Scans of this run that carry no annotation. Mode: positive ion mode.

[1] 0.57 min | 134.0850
77.039 18
77.043 40
79.055 10
91.034 13
91.060 11
93.065 7
105.072 6
107.051 100
108.059 7
115.059 7

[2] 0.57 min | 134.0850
77.034 10
77.039 27
77.046 11
79.056 24
106.075 19
107.051 100
107.061 28
107.129 21
116.049 10
117.047 10

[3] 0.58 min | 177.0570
56.051 33
72.044 100
72.049 46
74.063 4
76.049 5
102.059 9
118.046 5
118.052 7
118.064 7
119.023 4

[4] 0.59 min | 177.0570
56.049 16
56.055 8
72.045 100
74.061 4
76.050 6
102.054 4
102.059 15
104.996 4
105.010 6
118.049 10

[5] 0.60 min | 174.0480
68.051 5
70.064 100
76.050 21
82.066 86
83.071 13
87.050 4
98.098 6
128.066 41
128.075 21
129.071 5

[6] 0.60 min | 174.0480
68.050 4
70.067 82
77.044 4
82.066 100
83.071 8
96.049 9
98.099 4
112.082 4
128.048 4
128.071 64

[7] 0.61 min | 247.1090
84.082 7
96.056 8
96.063 8
97.027 9
103.056 9
114.066 100
114.074 32
127.047 9
130.055 10
146.096 16

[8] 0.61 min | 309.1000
98.062 19
118.055 19
134.059 74
144.065 18
144.072 26
170.083 100
180.063 22
188.095 18
196.062 42
213.085 32

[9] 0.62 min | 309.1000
96.044 18
98.062 33
134.054 38
134.068 29
152.072 34
154.090 36
170.081 100
196.063 31
198.074 24
213.089 29

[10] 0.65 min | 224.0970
65.042 6
77.041 35
79.053 12
91.054 35
91.060 35
92.062 9
93.070 100
121.066 22
136.055 6
165.061 10

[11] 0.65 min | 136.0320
65.014 4
77.041 3
81.040 4
92.026 20
92.049 6
94.042 3
108.052 8
109.056 6
110.065 7
119.037 100

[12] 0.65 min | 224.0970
77.035 11
77.040 41
79.051 10
84.082 14
91.052 53
91.060 27
93.071 100
119.048 14
121.063 20
133.081 9

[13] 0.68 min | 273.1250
76.050 30
97.066 16
112.053 17
118.050 64
154.098 11
159.092 16
160.072 63
172.109 100
173.114 14
177.103 27

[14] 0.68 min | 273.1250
76.051 33
97.065 14
112.051 20
118.050 36
154.101 17
160.068 34
160.076 41
172.108 100
177.099 33
255.140 14

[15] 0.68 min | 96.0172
50.016 4
51.020 5
51.026 5
78.035 100

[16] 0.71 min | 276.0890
69.047 89
74.030 32
74.063 21
98.027 23
98.061 17
102.056 25
115.049 100
144.063 32
200.053 40
200.067 37

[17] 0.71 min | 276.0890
69.045 52
69.050 27
74.025 66
74.057 27
98.027 22
115.051 100
144.063 26
144.073 46
187.075 23
200.055 43

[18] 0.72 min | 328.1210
108.001 4
114.057 15
129.065 4
181.101 6
185.094 14
197.040 5
227.105 100
227.115 20
228.113 7
228.123 4

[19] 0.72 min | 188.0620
80.053 12
82.059 13
82.065 100
82.071 55
84.050 16
84.082 29
124.074 25
124.080 13
128.068 80
128.081 25

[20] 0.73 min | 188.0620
70.064 11
80.054 13
82.066 96
84.077 14
88.964 15
111.067 11
124.075 29
128.072 100
142.078 16
144.089 11

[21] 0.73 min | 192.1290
59.049 6
79.053 5
96.081 8
96.088 5
98.097 100
114.092 8
116.106 17
156.138 14
174.141 4
174.150 10

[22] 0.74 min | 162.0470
55.056 8
74.058 16
78.051 12
84.965 18
85.028 61
102.061 22
103.039 100
118.062 11
127.132 8
145.035 9

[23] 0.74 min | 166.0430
84.959 18
96.058 8
107.025 21
120.082 17
121.053 8
121.088 9
124.051 60
135.037 11
149.046 100
150.046 19

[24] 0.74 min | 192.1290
79.055 11
96.084 5
98.098 100
99.097 7
114.089 7
116.105 6
116.112 5
130.125 6
156.139 14
174.150 13

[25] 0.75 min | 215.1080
58.066 13
70.064 60
70.069 32
96.043 11
98.061 68
100.077 51
112.076 100
114.056 35
128.071 77
156.066 55

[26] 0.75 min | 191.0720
56.048 6
56.053 6
72.046 62
79.062 11
88.040 13
96.084 7
98.097 100
116.112 9
145.055 5
174.147 12

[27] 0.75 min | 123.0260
67.040 2
77.040 3
78.035 58
79.038 2
79.044 2
80.049 100
96.042 2
96.048 3
106.031 6
106.068 4

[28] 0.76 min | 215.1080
70.066 86
98.062 52
100.076 40
112.075 84
114.056 29
118.087 22
128.071 100
128.082 13
129.077 12
156.067 61

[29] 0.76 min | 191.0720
56.050 14
72.047 74
88.041 31
98.096 100
98.103 34
116.069 20
116.107 19
132.065 17
156.138 24
174.161 22

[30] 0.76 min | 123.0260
68.052 2
78.036 65
80.049 100
80.057 18
81.052 2
91.059 4
96.042 2
105.043 3
106.028 4
106.065 3

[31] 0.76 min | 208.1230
88.079 12
98.062 6
98.098 7
100.013 9
109.044 12
119.017 45
120.020 8
146.117 100
146.126 25
163.030 10

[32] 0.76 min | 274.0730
114.067 51
124.048 8
130.047 9
130.060 10
138.065 25
138.073 9
160.070 100
168.078 9
216.103 20
228.098 17

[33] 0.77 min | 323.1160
83.048 41
110.059 45
112.078 42
148.077 77
166.085 43
184.097 83
210.079 40
212.096 100
227.101 41
227.111 53

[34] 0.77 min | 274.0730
114.064 46
114.071 54
127.056 30
138.071 47
144.024 22
150.064 24
160.066 79
160.075 100
160.084 55
196.150 24

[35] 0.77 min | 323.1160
83.050 40
95.049 23
98.065 21
110.061 38
116.066 26
136.076 41
144.071 24
148.077 100
184.098 21
210.076 31

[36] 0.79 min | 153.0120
80.050 11
81.011 10
90.037 17
93.012 29
107.071 12
108.022 30
108.045 26
108.054 21
110.038 95
136.016 100

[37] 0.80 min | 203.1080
86.098 100
90.052 11
98.061 39
100.038 40
101.045 12
117.061 15
130.072 24
144.068 15
168.105 14
203.108 13

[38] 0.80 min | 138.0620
92.051 14
93.060 18
94.067 47
108.080 100
108.087 24
109.087 23
120.079 16
121.090 73
122.066 19
136.080 32

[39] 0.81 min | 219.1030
82.054 14
82.065 100
82.071 40
88.039 46
88.045 17
114.091 14
124.073 16
130.050 12
141.009 16
141.048 19

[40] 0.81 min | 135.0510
77.038 34
79.053 12
80.054 9
91.058 34
104.063 8
107.048 100
108.058 8
108.080 8
117.054 8
120.088 10

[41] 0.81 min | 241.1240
84.080 100
96.058 42
118.917 58
118.934 56
128.108 78
135.095 51
151.057 53
168.102 42
177.026 52
196.101 64

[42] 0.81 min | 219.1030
67.050 14
79.064 35
82.065 33
82.073 17
88.040 100
124.073 23
128.064 21
141.105 15
142.084 19
144.069 25

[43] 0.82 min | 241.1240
98.057 41
98.095 60
114.092 31
118.919 33
138.057 36
141.110 40
144.104 38
165.107 100
179.121 36
196.092 100

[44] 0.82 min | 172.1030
70.069 44
77.041 26
80.052 44
82.064 52
84.045 37
94.067 31
96.081 100
113.086 21
114.092 67
136.113 31

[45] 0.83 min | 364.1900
118.087 77
128.068 12
130.050 14
160.010 9
181.078 8
214.147 42
215.112 19
217.015 10
229.131 29
247.143 100

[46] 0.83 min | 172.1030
70.066 71
82.070 56
84.044 45
94.065 31
96.082 100
97.090 32
112.076 28
113.083 75
114.090 81
121.089 28

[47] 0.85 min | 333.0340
98.976 30
98.982 11
109.082 10
112.076 9
113.989 14
125.990 12
168.005 9
186.009 100
213.018 23
228.018 33

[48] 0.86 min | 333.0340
98.971 11
98.980 39
113.988 14
167.999 14
186.009 100
186.021 25
212.027 12
213.022 16
228.015 30
228.027 34

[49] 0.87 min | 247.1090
68.048 12
72.079 5
84.050 14
100.043 9
100.075 9
114.055 6
128.072 100
130.050 7
138.057 7
171.077 10

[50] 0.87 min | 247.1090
85.064 13
96.046 23
100.075 23
100.081 16
106.000 14
111.067 13
128.068 100
128.076 49
128.084 15
144.110 14

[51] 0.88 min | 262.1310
72.045 24
88.041 45
97.027 21
115.092 20
130.048 87
144.061 45
144.069 23
145.078 28
226.147 20
244.157 100

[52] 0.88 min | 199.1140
84.081 13
86.040 8
93.059 10
96.088 16
108.089 10
109.080 8
121.090 14
134.083 11
136.115 100
137.118 9

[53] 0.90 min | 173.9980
91.059 38
98.097 19
101.041 30
104.052 15
118.060 17
118.070 18
128.048 100
130.068 17
132.046 96
132.056 13

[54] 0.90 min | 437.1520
126.060 25
138.051 47
138.059 80
141.979 13
144.062 34
162.076 100
168.065 17
186.077 30
230.104 14
258.144 33

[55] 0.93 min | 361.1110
72.084 14
183.111 14
186.008 14
237.092 22
241.084 13
252.101 14
254.116 100
254.130 18
269.128 41
281.092 12

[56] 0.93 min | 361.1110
228.027 34
237.090 50
237.099 38
252.103 29
252.116 23
254.120 100
255.126 20
269.139 43
270.115 17
316.132 16

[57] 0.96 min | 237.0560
118.070 13
119.019 12
120.994 11
128.049 52
142.065 9
146.061 100
147.016 10
147.066 10
157.084 14
178.126 10

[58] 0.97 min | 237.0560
74.024 13
118.067 17
128.048 100
132.046 15
146.058 57
146.067 52
146.072 19
147.057 16
147.068 34
212.026 12

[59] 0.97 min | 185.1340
58.073 41
79.056 27
81.070 33
84.083 81
112.076 89
112.084 21
123.116 100
123.122 44
124.119 20
157.065 16

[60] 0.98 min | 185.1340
81.072 93
84.084 27
84.961 35
84.968 15
94.064 20
94.069 22
95.048 17
112.073 35
112.081 53
123.117 100

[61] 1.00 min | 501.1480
226.061 39
226.074 39
230.088 24
240.017 25
244.078 54
371.108 23
422.939 100
429.154 72
430.169 34
458.139 35

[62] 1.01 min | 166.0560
84.958 35
84.964 25
107.077 16
120.083 70
121.091 100
122.100 16
148.073 21
148.082 15
149.051 21
151.066 14

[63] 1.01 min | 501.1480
138.058 25
183.006 36
266.048 31
298.087 44
299.115 31
335.073 26
412.808 64
429.127 42
429.145 60
429.164 100

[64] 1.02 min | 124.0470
77.038 24
80.049 100
80.056 32
81.056 34
83.054 15
94.062 12
94.069 38
96.083 22
109.044 11
109.054 12

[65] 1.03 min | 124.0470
77.040 32
79.058 14
80.052 100
81.056 42
94.069 40
96.081 29
106.069 18
108.044 16
109.052 13
122.061 37

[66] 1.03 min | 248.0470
73.032 11
84.045 100
85.031 12
101.023 14
102.062 11
128.114 9
130.049 24
138.058 95
139.064 12
175.983 13

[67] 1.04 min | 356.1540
114.090 17
128.075 9
128.109 11
170.045 9
177.061 13
180.092 19
222.061 8
241.115 19
241.158 100
281.044 9

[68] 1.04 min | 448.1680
126.061 5
166.092 2
187.088 2
345.155 6
345.177 4
346.113 2
389.145 100
389.159 29
390.146 22
431.168 5

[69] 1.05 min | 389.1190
147.118 12
246.094 13
260.096 16
260.109 36
288.141 25
343.145 58
345.158 100
346.148 12
346.167 30
371.147 14

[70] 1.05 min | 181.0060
91.054 24
91.062 19
95.972 16
106.074 20
108.020 81
121.079 27
123.093 22
136.018 100
136.075 25
137.084 34

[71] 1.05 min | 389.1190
127.082 15
215.112 10
260.107 9
260.131 9
270.115 15
288.137 8
343.135 12
345.157 100
346.160 16
371.143 10

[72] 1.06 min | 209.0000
77.014 10
93.010 41
108.016 5
108.022 7
120.020 100
150.057 5
163.026 93
164.011 4
164.031 5
164.044 5

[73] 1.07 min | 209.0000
77.014 17
80.028 4
93.009 41
120.020 100
121.022 6
163.025 76
164.019 3
164.032 5
178.084 2
191.023 2

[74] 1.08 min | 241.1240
58.063 11
84.082 49
98.094 6
126.054 6
128.108 59
144.102 25
168.101 24
196.096 100
197.104 15
213.159 8

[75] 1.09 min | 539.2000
126.056 30
138.056 100
168.063 32
169.061 19
186.075 15
204.084 96
204.098 34
205.096 12
210.089 14
276.112 14

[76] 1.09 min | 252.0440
116.016 17
136.060 15
136.068 28
148.075 25
162.076 100
162.086 83
165.001 15
188.054 43
188.065 14
192.056 66

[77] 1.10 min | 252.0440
119.034 11
135.077 9
136.064 41
145.053 10
148.062 26
160.063 13
162.080 100
164.998 8
188.060 36
192.054 11

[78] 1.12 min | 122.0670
77.042 40
79.054 55
79.062 19
82.062 25
93.066 35
94.063 16
106.067 100
107.071 92
107.077 20
120.080 32

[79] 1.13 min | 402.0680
191.047 13
203.054 18
214.070 13
216.038 14
251.061 30
273.053 100
278.076 32
279.057 13
324.171 19
357.076 25

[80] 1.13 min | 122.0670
77.039 41
77.045 31
79.055 89
80.049 18
80.056 17
85.963 18
106.062 23
106.069 85
107.077 24
107.085 100

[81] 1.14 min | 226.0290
77.017 5
93.014 6
120.013 7
120.022 23
120.954 5
163.026 100
164.017 8
164.034 10
191.015 10
191.023 19

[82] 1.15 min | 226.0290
96.045 4
120.018 20
134.095 5
136.018 6
157.009 6
163.027 100
164.009 6
164.037 4
164.051 6
191.021 10

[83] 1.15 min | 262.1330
82.066 14
96.041 11
97.025 13
100.037 11
102.056 21
130.048 41
144.065 30
173.025 11
226.138 23
244.156 100

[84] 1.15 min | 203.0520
67.052 10
130.063 57
130.069 100
131.074 10
132.078 10
143.065 9
157.076 45
158.079 14
158.089 11
186.138 13

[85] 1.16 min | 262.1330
98.063 27
120.095 15
130.051 22
138.099 13
144.068 25
162.073 18
164.103 36
176.006 14
244.101 16
244.157 100

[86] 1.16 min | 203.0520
117.002 9
128.050 16
130.067 100
131.063 7
146.072 6
157.075 32
158.070 7
159.100 7
186.062 11
186.091 10

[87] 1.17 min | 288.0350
127.034 20
127.043 54
139.038 22
150.004 15
167.028 100
185.031 14
185.043 15
196.055 20
242.056 19
242.071 23

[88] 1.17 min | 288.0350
118.087 11
127.041 100
139.034 37
139.046 11
167.028 90
168.016 22
185.040 19
196.009 33
196.060 19
242.060 15

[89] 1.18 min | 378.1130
118.051 9
130.065 24
130.076 14
158.061 100
160.066 16
160.077 34
177.096 22
177.104 27
216.078 13
279.095 11

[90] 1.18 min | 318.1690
83.084 15
83.089 20
100.112 100
100.119 16
144.068 41
170.082 26
171.075 24
177.090 17
186.093 15
192.967 31

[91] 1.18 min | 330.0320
118.072 8
119.039 7
125.101 7
136.061 100
137.070 8
148.067 13
164.995 14
190.064 6
212.122 8
270.051 11

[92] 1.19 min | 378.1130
130.065 21
158.059 100
158.069 23
160.070 35
173.109 11
177.097 11
177.107 13
187.102 14
217.076 13
279.092 12

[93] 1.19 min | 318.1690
83.086 27
98.061 12
100.113 100
128.073 17
143.083 14
144.062 16
144.072 18
172.011 16
172.041 15
186.090 21

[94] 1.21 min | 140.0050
66.034 15
78.028 9
78.033 33
78.040 7
80.972 10
81.069 10
94.029 36
95.015 17
112.067 12
122.025 100

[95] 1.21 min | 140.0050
78.041 14
80.014 18
80.975 38
94.024 30
94.033 20
95.016 15
98.984 17
122.023 100
122.031 45
123.025 12

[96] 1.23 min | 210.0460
94.062 15
107.050 15
109.050 19
135.053 14
136.079 27
150.056 100
151.062 22
153.024 18
169.044 17
192.065 13

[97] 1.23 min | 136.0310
80.047 6
92.028 23
94.041 22
108.059 13
108.073 10
109.054 11
110.033 10
110.039 9
118.043 9
119.036 100

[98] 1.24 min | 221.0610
94.064 7
130.060 25
130.066 100
131.076 17
132.045 54
132.052 14
133.050 13
157.078 29
158.059 80
158.072 11

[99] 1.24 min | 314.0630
97.027 9
97.033 39
98.056 8
100.113 18
135.070 9
136.061 100
136.072 29
144.068 28
187.080 9
209.062 9

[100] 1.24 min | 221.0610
130.067 100
132.046 54
146.059 6
157.074 30
157.086 12
158.053 9
158.062 50
159.093 5
161.059 6
175.089 9

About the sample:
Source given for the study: cover crops
Preparation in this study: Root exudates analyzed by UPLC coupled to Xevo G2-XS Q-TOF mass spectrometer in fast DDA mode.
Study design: Root exudates of about 19 cover crop species were profiled by untapped LC-MS/MS in data-dependent acquisition mode. Each species has about three replicates, alongside pooled QC and blank samples. The design supports comparing exudate profiles between species.
Material: root exudate
Study: CoverCrop RootExudates LCMS/MS DDA
